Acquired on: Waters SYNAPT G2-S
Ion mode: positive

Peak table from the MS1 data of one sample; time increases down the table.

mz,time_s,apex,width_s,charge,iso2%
537.165,995,2.8e2,10,-,-
687.186,995,1.7e2,7,-,-
693.173,997,3.6e2,19,1,-
111.092,997,3.3e2,18,-,-
753.206,997,1.2e2,12,-,-
144.033,998,2.5e2,10,-,-
179.035,998,1.9e2,23,-,-
752.239,998,1.8e2,7,-,-
310.200,998,1.5e2,23,-,-
803.239,998,1.2e2,50,-,-
760.226,999,4.5e2,14,1,-
388.391,999,4.2e2,9,-,-
354.283,999,3.9e2,22,-,-
551.630,999,2.2e2,24,-,-
401.213,999,2.1e2,8,-,-
281.052,999,1.8e2,23,-,-
209.153,1000,1.9e2,17,-,-
160.046,1000,1.4e2,11,-,-
705.132,1002,2.4e2,37,-,-
321.129,1002,1.5e2,6,-,-
801.242,1003,3.4e2,11,-,-
711.213,1003,2.2e2,14,-,-
144.102,1004,1.3e2,8,-,-
762.213,1005,2.0e2,7,-,-
145.026,1005,1.7e2,15,-,-
195.185,1005,1.4e2,11,-,-
123.039,1006,1.4e2,10,-,-
189.113,1006,1.2e2,12,-,-
310.203,1007,1.9e2,11,-,-
732.134,1007,1.6e2,7,-,-
800.239,1008,3.7e2,26,-,-
439.168,1008,1.9e2,8,-,-
614.482,1008,1.5e2,6,-,-
326.377,1009,3.0e2,11,-,-
170.128,1009,2.8e2,7,-,-
149.022,1009,2.6e2,13,-,-
262.981,1009,1.3e2,5,-,-
126.999,1009,1.2e2,13,-,-
280.095,1010,2.2e2,6,-,-
688.198,1010,1.6e2,22,-,-
460.477,1010,1.5e2,7,-,-
799.227,1010,1.5e2,14,-,-
487.504,1012,4.1e2,31,-,-
715.157,1012,1.3e2,14,-,-
181.166,1012,1.3e2,16,-,-
762.208,1013,1.9e2,11,-,-
835.244,1013,1.6e2,10,-,-
187.125,1013,1.5e2,20,-,-
779.157,1014,1.6e2,9,-,-
310.200,1014,1.3e2,23,-,-
203.186,1015,1.8e2,13,-,-
687.192,1016,4.2e2,7,-,-
129.102,1016,2.3e2,15,-,-
389.393,1016,1.4e2,12,-,-
306.302,1018,2.8e2,7,-,-
241.271,1019,3.1e2,15,-,-
799.252,1019,2.4e2,9,-,-
360.956,1019,1.5e2,11,-,-
323.986,1019,1.3e2,12,-,-
209.153,1020,1.5e2,26,-,-
693.176,1021,2.7e2,9,-,-
835.230,1021,1.9e2,9,-,-
294.931,1021,1.5e2,5,-,-
327.379,1022,1.8e2,10,-,-
421.963,1022,1.6e2,4,-,-
762.222,1022,1.6e2,6,-,-
280.094,1022,1.5e2,11,-,-
335.339,1022,1.4e2,18,-,-
213.112,1022,1.2e2,27,-,-
570.593,1023,2.4e2,22,-,-
694.182,1023,2.0e2,6,-,-
833.223,1024,2.1e2,5,-,-
834.235,1025,4.4e2,5,-,-
731.131,1025,2.3e2,16,-,-
143.018,1025,1.6e2,23,-,-
537.168,1025,1.3e2,9,-,-
376.354,1026,1.4e2,4,-,-
112.112,1027,4.4e2,22,-,-
833.243,1027,3.1e2,10,-,-
199.178,1027,2.4e2,8,-,-
802.237,1027,1.6e2,11,-,-
799.248,1029,3.2e2,4,-,-
687.202,1029,2.8e2,6,-,-
369.016,1029,1.9e2,4,-,-
309.015,1029,1.4e2,24,-,-
148.086,1030,1.6e2,16,-,-
399.247,1030,1.5e2,46,-,-
136.940,1031,3.8e2,16,-,-
711.208,1031,2.6e2,9,-,-
368.024,1031,2.4e2,14,-,-
126.031,1031,1.8e2,10,-,-
139.122,1031,1.8e2,8,-,-
323.994,1031,1.7e2,12,-,-
449.023,1031,1.6e2,9,-,-
325.006,1031,1.5e2,12,-,-
187.125,1031,1.4e2,8,-,-
420.973,1031,1.3e2,8,-,-
686.203,1032,3.9e2,11,-,-
136.939,1032,2.6e2,10,-,-
103.076,1032,2.2e2,14,-,-
123.040,1032,2.0e2,12,-,-
226.021,1032,1.9e2,12,-,-
127.000,1032,1.7e2,7,-,-
180.979,1032,1.5e2,15,-,-
538.161,1032,1.5e2,15,-,-
247.166,1032,1.3e2,17,-,-
308.012,1034,4.1e2,18,-,-
338.965,1034,3.8e2,9,-,-
228.010,1034,3.2e2,10,-,-
294.926,1034,2.1e2,11,-,-
376.928,1034,2.0e2,21,-,-
340.987,1034,1.2e2,13,-,-
171.148,1035,2.2e2,16,-,-
326.371,1035,1.7e2,9,-,-
761.226,1035,1.6e2,14,-,-
834.224,1036,2.3e2,12,-,-
360.959,1036,1.7e2,21,-,-
392.907,1036,1.3e2,18,-,-
143.039,1038,4.3e2,7,-,-
570.597,1038,1.9e2,6,-,-
359.239,1038,1.7e2,30,-,-
637.463,1038,1.3e2,8,-,-
705.127,1039,3.3e2,15,-,-
369.021,1039,3.3e2,5,-,-
536.165,1039,2.1e2,22,-,-
376.215,1040,2.1e2,23,-,-
625.306,1040,1.4e2,12,-,-
406.986,1041,3.3e2,17,-,-
398.969,1041,3.2e2,6,-,-
439.173,1041,1.8e2,20,-,-
392.900,1041,1.4e2,10,-,-
578.947,1041,1.3e2,16,-,-
269.302,1041,1.2e2,18,-,-
280.948,1042,4.1e2,20,-,-
324.987,1042,2.9e2,17,-,-
202.067,1042,1.4e2,9,-,-
241.000,1042,1.2e2,15,-,-
288.039,1042,1.2e2,5,-,-
171.151,1043,2.5e2,8,-,-
327.006,1043,2.3e2,6,-,-
344.980,1043,2.1e2,21,-,-
165.113,1043,1.9e2,8,-,-
306.299,1043,1.7e2,6,-,-
247.005,1043,1.6e2,16,-,-
753.236,1043,1.5e2,11,-,-
335.339,1043,1.4e2,11,-,-
264.975,1043,1.4e2,20,-,-
245.018,1044,3.2e2,23,-,-
203.062,1044,2.7e2,14,-,-
687.190,1044,2.4e2,9,-,-
233.078,1044,1.8e2,20,-,-
175.132,1044,1.8e2,21,-,-
399.249,1044,1.8e2,18,-,-
707.121,1044,1.6e2,12,-,-
405.993,1044,1.4e2,8,-,-
139.123,1045,1.9e2,17,-,-
243.984,1045,1.3e2,15,-,-
279.952,1046,3.8e2,13,-,-
711.204,1046,3.3e2,9,-,-
781.145,1046,2.8e2,29,-,-
800.248,1046,2.0e2,19,-,-
288.042,1046,1.9e2,10,-,-
570.588,1046,1.5e2,17,-,-
732.136,1046,1.3e2,33,-,-
834.222,1047,2.3e2,17,-,-
780.134,1047,2.2e2,14,-,-
516.539,1047,2.2e2,15,-,-
536.157,1047,2.0e2,10,-,-
450.020,1047,1.6e2,11,-,-
378.952,1047,1.6e2,6,-,-
156.965,1047,1.3e2,26,-,-
782.143,1048,3.0e2,21,-,-
294.928,1048,2.6e2,21,-,-
257.964,1048,1.3e2,8,-,-
428.054,1048,1.2e2,9,-,-
780.146,1050,4.0e2,34,-,-
370.017,1050,1.9e2,9,-,-
119.019,1050,1.8e2,12,-,-
520.957,1050,1.3e2,5,-,-
429.238,1051,3.5e2,11,-,-
226.180,1051,1.6e2,12,-,-
126.998,1051,1.5e2,9,-,-
801.246,1051,1.4e2,12,-,-
832.228,1052,4.4e2,19,-,-
449.025,1052,2.2e2,15,-,-
518.937,1052,2.2e2,12,-,-
124.035,1052,1.9e2,36,-,-
414.953,1052,1.6e2,15,-,-
129.103,1052,1.3e2,8,-,-
439.169,1053,3.5e2,35,-,-
429.234,1053,3.5e2,21,-,-
481.975,1053,2.5e2,13,-,-
107.009,1053,2.3e2,11,-,-
171.150,1053,1.7e2,8,-,-
686.204,1054,3.2e2,12,-,-
760.228,1054,2.7e2,5,-,-
201.008,1054,1.7e2,15,-,-
707.122,1054,1.5e2,4,-,-
187.126,1054,1.4e2,16,-,-
638.961,1054,1.3e2,22,-,-
102.009,1055,4.4e2,61,-,-
280.096,1055,2.2e2,31,-,-
306.304,1055,2.2e2,9,-,-
613.180,1055,1.9e2,43,-,-
482.972,1055,1.9e2,5,-,-
406.989,1055,1.8e2,8,-,-
537.167,1055,1.8e2,11,-,-
289.141,1055,1.2e2,7,-,-
244.021,1056,4.6e2,79,-,-
129.138,1056,4.0e2,17,-,-
247.004,1056,3.4e2,17,-,-
376.929,1056,3.3e2,5,-,-
225.023,1056,2.7e2,14,-,-
202.064,1056,1.8e2,7,-,-
162.041,1056,1.3e2,11,-,-
527.011,1056,1.2e2,10,-,-
165.050,1057,4.7e2,20,-,-
550.619,1057,2.6e2,7,-,-
421.961,1057,2.1e2,22,-,-
300.022,1057,2.0e2,4,-,-
100.972,1057,1.4e2,8,-,-
268.031,1058,2.9e2,9,-,-
160.043,1058,2.4e2,4,-,-
452.918,1058,1.9e2,18,-,-
451.018,1058,1.7e2,25,-,-
181.171,1058,1.6e2,15,-,-
570.597,1058,1.5e2,14,-,-
422.959,1059,3.4e2,18,-,-
731.128,1059,3.4e2,28,1,-
759.204,1059,3.0e2,13,-,-
323.982,1059,2.8e2,10,-,-
126.031,1059,1.8e2,9,-,-
427.051,1059,1.8e2,11,-,-
443.031,1059,1.4e2,15,-,-
687.197,1060,3.9e2,16,1,-
705.132,1060,2.6e2,17,-,-
525.004,1060,2.3e2,20,-,-
450.025,1060,1.8e2,11,-,-
422.935,1060,1.8e2,4,-,-
578.954,1060,1.5e2,10,-,-
326.009,1060,1.4e2,5,-,-
526.996,1060,1.2e2,7,-,-
465.996,1061,3.5e2,9,-,-
288.038,1061,2.9e2,5,-,-
283.002,1061,2.3e2,18,-,-
502.968,1061,2.2e2,14,-,-
438.935,1061,2.1e2,7,-,-
438.950,1061,1.3e2,6,-,-
200.974,1061,1.3e2,10,-,-
169.133,1062,1.7e2,10,-,-
625.311,1062,1.6e2,14,-,-
429.052,1062,1.2e2,19,-,-
324.988,1063,3.7e2,9,-,-
342.982,1063,1.9e2,8,-,-
102.021,1063,1.6e2,27,-,-
129.102,1063,1.5e2,7,-,-
466.991,1064,4.5e2,16,-,-
459.475,1064,4.4e2,16,-,-
143.040,1064,2.7e2,7,-,-
226.023,1064,2.3e2,12,-,-
469.016,1064,1.6e2,16,-,-
422.975,1066,2.4e2,8,-,-
428.052,1066,2.2e2,12,-,-
263.978,1066,1.8e2,23,-,-
424.978,1066,1.6e2,27,-,-
386.994,1066,1.5e2,24,-,-
371.016,1066,1.4e2,11,-,-
125.018,1067,2.7e2,22,-,-
356.961,1067,1.4e2,14,-,-
731.131,1068,4.2e2,24,-,-
146.165,1068,2.9e2,18,-,-
140.988,1068,2.6e2,30,-,-
385.997,1068,1.7e2,10,-,-
388.394,1069,2.9e2,10,-,-
302.019,1069,2.3e2,29,-,-
423.979,1069,2.1e2,9,-,-
438.910,1069,1.9e2,9,-,-
406.992,1069,1.8e2,11,-,-
504.982,1069,1.3e2,11,-,-
354.282,1070,3.2e2,7,-,-
340.991,1070,3.0e2,11,-,-
547.000,1070,2.4e2,19,-,-
126.031,1070,2.0e2,11,-,-
779.147,1071,4.0e2,22,-,-
405.987,1071,3.2e2,18,-,-
127.025,1071,2.4e2,15,-,-
420.955,1071,2.0e2,11,-,-
608.975,1071,1.5e2,6,-,-
464.991,1072,4.5e2,9,-,-
300.024,1072,2.4e2,9,-,-
612.181,1072,2.3e2,5,-,-
663.448,1072,1.4e2,11,-,-
244.018,1073,4.0e2,21,-,-
103.006,1073,3.6e2,9,-,-
466.003,1073,3.4e2,14,-,-
467.017,1073,2.1e2,19,-,-
551.629,1073,1.9e2,25,-,-
496.942,1074,2.0e2,15,-,-
693.185,1074,1.7e2,12,-,-
335.338,1074,1.6e2,5,-,-
422.990,1074,1.2e2,10,-,-
536.163,1075,3.2e2,14,-,-
346.307,1075,2.8e2,6,-,-
578.953,1075,2.4e2,43,-,-
399.981,1075,1.9e2,7,-,-
324.981,1075,1.9e2,6,-,-
438.936,1075,1.7e2,8,-,-
156.966,1075,1.5e2,34,-,-
548.999,1075,1.4e2,7,-,-
614.479,1075,1.2e2,20,-,-
761.214,1076,3.7e2,26,-,-
482.973,1076,3.6e2,36,-,-
388.390,1076,2.2e2,15,-,-
226.179,1076,2.1e2,20,-,-
243.989,1076,2.1e2,11,-,-
504.974,1076,1.7e2,8,-,-
516.540,1076,1.6e2,8,-,-
103.016,1076,1.4e2,9,-,-
355.066,1076,1.2e2,9,-,-
610.185,1077,3.1e2,6,-,-
422.960,1077,2.7e2,12,-,-
303.016,1077,2.1e2,19,-,-
212.234,1077,1.9e2,12,-,-
210.994,1077,1.9e2,4,-,-
145.036,1077,1.6e2,13,-,-
443.028,1077,1.5e2,8,-,-
100.024,1078,2.8e2,39,-,-
779.137,1078,2.6e2,11,-,-
518.944,1078,2.0e2,7,-,-
166.052,1078,1.9e2,19,-,-
359.239,1078,1.3e2,9,-,-
834.226,1079,3.5e2,13,-,-
233.078,1079,3.1e2,10,-,-
686.205,1079,3.0e2,8,-,-
406.985,1079,2.9e2,25,-,-
225.027,1079,2.2e2,8,-,-
622.991,1079,1.6e2,9,-,-
687.190,1079,1.4e2,8,-,-
316.996,1079,1.4e2,13,-,-
258.277,1079,1.4e2,12,-,-
119.019,1079,1.3e2,7,-,-
169.134,1080,1.5e2,30,-,-
332.353,1080,1.4e2,13,-,-
102.969,1082,3.5e2,15,-,-
230.140,1082,2.9e2,11,-,-
342.984,1082,2.4e2,35,-,-
123.040,1082,2.3e2,12,-,-
269.036,1082,2.1e2,11,-,-
564.978,1082,2.1e2,21,-,-
429.240,1083,3.3e2,27,1,-
360.959,1083,3.3e2,5,-,-
354.286,1083,2.7e2,4,-,-
439.173,1083,2.3e2,17,-,-
563.977,1083,1.8e2,21,-,-
481.982,1083,1.8e2,13,-,-
280.095,1083,1.7e2,11,-,-
836.232,1083,1.5e2,14,-,-
429.049,1083,1.4e2,15,-,-
688.192,1083,1.3e2,7,-,-
449.020,1084,4.6e2,17,-,-
225.023,1084,3.7e2,28,-,-
344.981,1084,2.9e2,20,-,-
282.998,1084,2.9e2,7,-,-
780.149,1084,1.9e2,27,-,-
213.112,1084,1.8e2,9,-,-
181.169,1084,1.8e2,32,-,-
325.009,1085,4.2e2,15,-,-
385.996,1085,3.0e2,11,-,-
171.148,1085,2.4e2,59,-,-
126.999,1085,1.6e2,27,-,-
516.537,1085,1.4e2,10,-,-
436.941,1086,4.1e2,32,-,-
161.041,1086,3.1e2,8,-,-
526.009,1086,2.7e2,9,-,-
341.988,1086,2.1e2,6,-,-
781.137,1086,1.8e2,7,-,-
422.976,1087,2.9e2,20,-,-
402.963,1087,2.1e2,10,-,-
184.996,1088,3.7e2,15,-,-
438.963,1088,2.2e2,26,-,-
413.264,1088,1.6e2,16,-,-
139.123,1088,1.4e2,14,-,-
393.294,1089,2.1e2,11,-,-
400.955,1089,1.8e2,7,-,-
284.998,1089,1.6e2,10,-,-
335.341,1089,1.5e2,7,-,-
102.022,1089,1.4e2,21,-,-
781.147,1089,1.4e2,5,-,-
613.181,1089,1.4e2,17,-,-
466.997,1090,4.7e2,17,1,-
685.192,1090,4.4e2,4,-,-
370.018,1090,3.2e2,14,-,-
348.325,1090,2.4e2,12,-,-
548.999,1090,2.2e2,10,-,-
638.965,1090,1.8e2,25,-,-
141.005,1090,1.8e2,40,-,-
421.961,1090,1.2e2,7,-,-
465.997,1091,4.6e2,17,-,-
102.968,1091,4.6e2,34,-,-
449.022,1091,3.9e2,29,-,-
